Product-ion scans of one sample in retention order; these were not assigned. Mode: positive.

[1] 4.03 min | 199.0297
OTHER PEAKS [up to 15%]: 78.9973
MAIN PEAKS [over 15%]: 125.0026,158.0031,106.9920,176.0136,97.0077

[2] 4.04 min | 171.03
OTHER PEAKS [up to 15%]: 78.9973
MAIN PEAKS [over 15%]: 148.0187,97.0078,130.0081,120.0238

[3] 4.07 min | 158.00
OTHER PEAKS [up to 15%]: 78.9972
MAIN PEAKS [over 15%]: 125.0025,106.9919,97.0076

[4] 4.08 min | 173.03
OTHER PEAKS [up to 15%]: 99.0034
MAIN PEAKS [over 15%]: 150.0144,122.0194,132.0037

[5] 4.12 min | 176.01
OTHER PEAKS [up to 15%]: 148.0186,78.9972
MAIN PEAKS [over 15%]: 125.0026,106.9920,97.0077,158.0030,176.0135

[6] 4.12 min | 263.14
OTHER PEAKS [up to 15%]: 152.0709,245.1284,110.0603,245.0617,246.1133,218.1187,217.1231,231.1129,96.0810,157.1017,219.1495,109.0652,124.0759,145.1015,203.1070,194.9670,175.1121,81.0702,105.0703,131.0856,245.0911
MAIN PEAKS [over 15%]: 263.1393

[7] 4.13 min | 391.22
OTHER PEAKS [up to 15%]: 188.1074,373.1317,345.1351,327.1230,299.0658
MAIN PEAKS [over 15%]: 220.1338,149.0237,341.1866,192.1385,89.0600

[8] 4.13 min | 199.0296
OTHER PEAKS [up to 15%]: 78.9972
MAIN PEAKS [over 15%]: 125.0025,158.0030,106.9920,176.0135,97.0077

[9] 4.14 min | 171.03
OTHER PEAKS [up to 15%]: 78.9973
MAIN PEAKS [over 15%]: 148.0187,97.0077,130.0081,120.0237

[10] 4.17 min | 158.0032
OTHER PEAKS [up to 15%]: 78.9972
MAIN PEAKS [over 15%]: 125.0025,106.9919,97.0076

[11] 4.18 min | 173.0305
OTHER PEAKS [up to 15%]: 99.0034
MAIN PEAKS [over 15%]: 150.0144,122.0194,132.0037

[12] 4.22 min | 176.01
OTHER PEAKS [up to 15%]: 148.0186,78.9972
MAIN PEAKS [over 15%]: 125.0026,106.9920,97.0077,158.0030,176.0135

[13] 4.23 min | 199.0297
MAIN PEAKS [over 15%]: 125.0026,158.0030,106.9920,176.0135,97.0077

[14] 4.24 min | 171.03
OTHER PEAKS [up to 15%]: 78.9973
MAIN PEAKS [over 15%]: 148.0187,97.0078,130.0081,120.0238

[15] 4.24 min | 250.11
OTHER PEAKS [up to 15%]: 232.1338,208.9559,232.0974,226.9250,186.0916,218.1180,204.1393
MAIN PEAKS [over 15%]: 204.1024,250.1080

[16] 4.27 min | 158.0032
OTHER PEAKS [up to 15%]: 78.9972
MAIN PEAKS [over 15%]: 125.0024,106.9919,97.0076

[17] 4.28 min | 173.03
OTHER PEAKS [up to 15%]: 99.0034
MAIN PEAKS [over 15%]: 150.0144,122.0194,132.0037

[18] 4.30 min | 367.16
OTHER PEAKS [up to 15%]: 278.1502,162.1031,349.1311
MAIN PEAKS [over 15%]: 322.1400,367.1624,188.0822

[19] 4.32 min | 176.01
OTHER PEAKS [up to 15%]: 176.0135,148.0185,78.9972
MAIN PEAKS [over 15%]: 125.0025,106.9919,97.0076,158.0030

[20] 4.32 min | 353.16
MAIN PEAKS [over 15%]: 353.1608,335.1134,335.1535,317.1397,289.1093,289.1389,307.1177,271.1318,173.0959,229.1228,161.0967,119.0854,243.1382,317.1041,243.1004,157.1014,215.1077,261.1114,145.1014,271.0970,321.1432,171.1171

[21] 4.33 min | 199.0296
OTHER PEAKS [up to 15%]: 78.9972
MAIN PEAKS [over 15%]: 125.0025,158.0030,106.9920,176.0135,97.0076

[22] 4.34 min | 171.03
OTHER PEAKS [up to 15%]: 78.9973
MAIN PEAKS [over 15%]: 148.0186,97.0077,130.0080,120.0237

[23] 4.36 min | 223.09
OTHER PEAKS [up to 15%]: 166.9713,196.9818
MAIN PEAKS [over 15%]: 178.9713,194.9662

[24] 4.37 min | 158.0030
OTHER PEAKS [up to 15%]: 78.9971
MAIN PEAKS [over 15%]: 125.0023,106.9918,97.0075

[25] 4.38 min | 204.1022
MAIN PEAKS [over 15%]: 130.0652,204.1022,75.0443

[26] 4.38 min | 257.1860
OTHER PEAKS [up to 15%]: 240.1597,212.1648,128.0707,81.0701,222.1492,100.0758,180.1385,111.0442,225.1603,109.1013
MAIN PEAKS [over 15%]: 98.0965,208.1335

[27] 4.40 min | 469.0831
OTHER PEAKS [up to 15%]: 243.0977,227.1035,311.1597,197.0923,451.1190,309.1461
MAIN PEAKS [over 15%]: 469.0828,199.1080,258.1212,341.1715,257.1135,325.1759,212.1160

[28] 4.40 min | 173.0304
OTHER PEAKS [up to 15%]: 99.0033
MAIN PEAKS [over 15%]: 150.0143,122.0193,132.0036

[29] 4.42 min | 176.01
OTHER PEAKS [up to 15%]: 148.0185,78.9972
MAIN PEAKS [over 15%]: 125.0025,106.9920,97.0077,158.0030,176.0135

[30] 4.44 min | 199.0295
OTHER PEAKS [up to 15%]: 78.9972
MAIN PEAKS [over 15%]: 125.0025,158.0030,106.9919,176.0134,97.0076

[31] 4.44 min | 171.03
OTHER PEAKS [up to 15%]: 78.9973
MAIN PEAKS [over 15%]: 148.0186,97.0077,130.0080,120.0237

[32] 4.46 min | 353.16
MAIN PEAKS [over 15%]: 353.1611,289.1437,317.1389,335.1133,271.1327,289.1068,307.1167,335.1531,243.1383,261.1102,173.0957,307.1570,187.1119,157.1016,229.1228,317.1013,233.1167,145.1008,203.1071,171.1172,243.1021,161.0965

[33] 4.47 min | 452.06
OTHER PEAKS [up to 15%]: 325.1517,429.0898,411.0856,252.1234,206.1180,411.1288,434.1470,429.1433,266.1394,452.0580,93.0698
MAIN PEAKS [over 15%]: 280.1544

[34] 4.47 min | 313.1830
MAIN PEAKS [over 15%]: 313.1848,295.1746,141.0371,249.1122,137.0959,145.1013,295.1148,109.1013,161.0964,119.0857,157.0324,277.1066,203.1071,95.0856,105.0698,107.0856,189.0905,93.0699,81.0700,133.1012,121.1008,97.0114

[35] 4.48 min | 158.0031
OTHER PEAKS [up to 15%]: 78.9971
MAIN PEAKS [over 15%]: 125.0024,106.9918,97.0075

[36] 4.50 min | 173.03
OTHER PEAKS [up to 15%]: 99.0033
MAIN PEAKS [over 15%]: 150.0143,122.0193,132.0036

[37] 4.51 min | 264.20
OTHER PEAKS [up to 15%]: 178.9713,173.0058,119.0857,241.1048
MAIN PEAKS [over 15%]: 222.9614,240.9718

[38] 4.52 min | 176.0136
OTHER PEAKS [up to 15%]: 176.0134,148.0185,78.9972
MAIN PEAKS [over 15%]: 125.0025,106.9919,97.0076,158.0030

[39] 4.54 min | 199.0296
OTHER PEAKS [up to 15%]: 78.9972
MAIN PEAKS [over 15%]: 125.0025,158.0030,106.9919,176.0134,97.0076

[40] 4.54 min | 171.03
OTHER PEAKS [up to 15%]: 78.9973
MAIN PEAKS [over 15%]: 148.0186,97.0077,130.0080,120.0237

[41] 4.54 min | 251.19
OTHER PEAKS [up to 15%]: 117.0911,194.9664
MAIN PEAKS [over 15%]: 222.9614,178.9714,240.9718

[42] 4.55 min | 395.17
MAIN PEAKS [over 15%]: 377.1203,313.1438,331.1172,359.1523,377.1682,349.1270,157.1019,359.1108,331.1548,257.1183,285.1482,225.1273,285.1121,105.0699,243.1017,119.0858,95.0492,313.1063,161.0965,159.1173,189.0915,271.1329

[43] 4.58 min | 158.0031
OTHER PEAKS [up to 15%]: 78.9972
MAIN PEAKS [over 15%]: 125.0024,106.9919,97.0076

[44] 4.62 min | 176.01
OTHER PEAKS [up to 15%]: 148.0186,78.9972,166.0291
MAIN PEAKS [over 15%]: 125.0025,106.9920,97.0077,158.0030,176.0135

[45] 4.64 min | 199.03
OTHER PEAKS [up to 15%]: 78.9972
MAIN PEAKS [over 15%]: 125.0025,106.9919,158.0029,176.0134,97.0076

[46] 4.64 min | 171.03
OTHER PEAKS [up to 15%]: 78.9972
MAIN PEAKS [over 15%]: 148.0185,97.0077,130.0080,120.0237

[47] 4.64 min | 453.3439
OTHER PEAKS [up to 15%]: 226.1917,336.2280,182.1541,326.2801,139.0866,128.0707,83.0857,228.1596,127.0867,111.0442,227.1759,417.3226,140.0707
MAIN PEAKS [over 15%]: 453.3440,435.3334,209.1651,100.1121,210.1491

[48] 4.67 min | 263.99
OTHER PEAKS [up to 15%]: 178.9714,173.0059,235.9928,241.1047
MAIN PEAKS [over 15%]: 222.9614,240.9718

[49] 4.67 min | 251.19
OTHER PEAKS [up to 15%]: 194.9663,117.0911
MAIN PEAKS [over 15%]: 222.9614,178.9714,240.9718

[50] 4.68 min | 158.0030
OTHER PEAKS [up to 15%]: 78.9972
MAIN PEAKS [over 15%]: 125.0024,106.9919,97.0076

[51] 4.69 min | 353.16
MAIN PEAKS [over 15%]: 353.1609,289.1440,335.1506,335.1118,317.1387,271.1331,243.1389,119.0858,226.1472,157.1018,307.1168,289.1082,187.1123,229.1227,133.1011,173.0965,159.1169,145.1007,215.1080,261.1108,109.0648,307.1562

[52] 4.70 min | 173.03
OTHER PEAKS [up to 15%]: 99.0033
MAIN PEAKS [over 15%]: 150.0143,122.0193,132.0036

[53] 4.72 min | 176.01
OTHER PEAKS [up to 15%]: 176.0135,148.0185,78.9972
MAIN PEAKS [over 15%]: 125.0025,106.9920,97.0076,158.0030

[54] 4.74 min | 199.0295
OTHER PEAKS [up to 15%]: 78.9971
MAIN PEAKS [over 15%]: 125.0024,158.0029,106.9919,176.0133,97.0076

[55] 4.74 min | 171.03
OTHER PEAKS [up to 15%]: 78.9973
MAIN PEAKS [over 15%]: 148.0186,97.0077,130.0080,120.0237

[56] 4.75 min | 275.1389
OTHER PEAKS [up to 15%]: 212.1074,232.1492,229.1336,187.0660
MAIN PEAKS [over 15%]: 257.1282,242.1052,229.0977,228.0895

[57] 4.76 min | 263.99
OTHER PEAKS [up to 15%]: 178.9714,235.9930,173.0059,241.1046
MAIN PEAKS [over 15%]: 222.9614,240.9718

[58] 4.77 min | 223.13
OTHER PEAKS [up to 15%]: 163.1119,166.9714,205.1225
MAIN PEAKS [over 15%]: 178.9713,194.9662,223.1329

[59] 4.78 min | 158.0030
OTHER PEAKS [up to 15%]: 78.9971
MAIN PEAKS [over 15%]: 125.0024,106.9918,97.0076

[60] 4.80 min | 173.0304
OTHER PEAKS [up to 15%]: 99.0033
MAIN PEAKS [over 15%]: 150.0143,122.0193,132.0037

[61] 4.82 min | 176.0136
OTHER PEAKS [up to 15%]: 148.0185,78.9972
MAIN PEAKS [over 15%]: 125.0025,106.9920,97.0077,158.0030,176.0135

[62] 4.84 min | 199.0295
OTHER PEAKS [up to 15%]: 78.9972
MAIN PEAKS [over 15%]: 125.0025,106.9919,158.0029,176.0134,97.0076

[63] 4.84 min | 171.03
OTHER PEAKS [up to 15%]: 78.9972
MAIN PEAKS [over 15%]: 148.0186,97.0077,130.0080,120.0237

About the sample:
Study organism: Pseudonitzschia
Mass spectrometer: Q-Exactive
Preparation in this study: Solid phase extraction (PPL) of water, eluted with methanol; reverse phase C18 LC-MS, Q Exactive, positive electrospray.
Study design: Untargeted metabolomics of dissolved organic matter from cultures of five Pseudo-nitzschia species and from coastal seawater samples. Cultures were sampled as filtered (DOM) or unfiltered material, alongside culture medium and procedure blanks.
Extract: unfiltered
Setting: coastal seawater site
Material: coastal seawater dissolved organic matter
Title: Pseudonitzschia Metabolomes
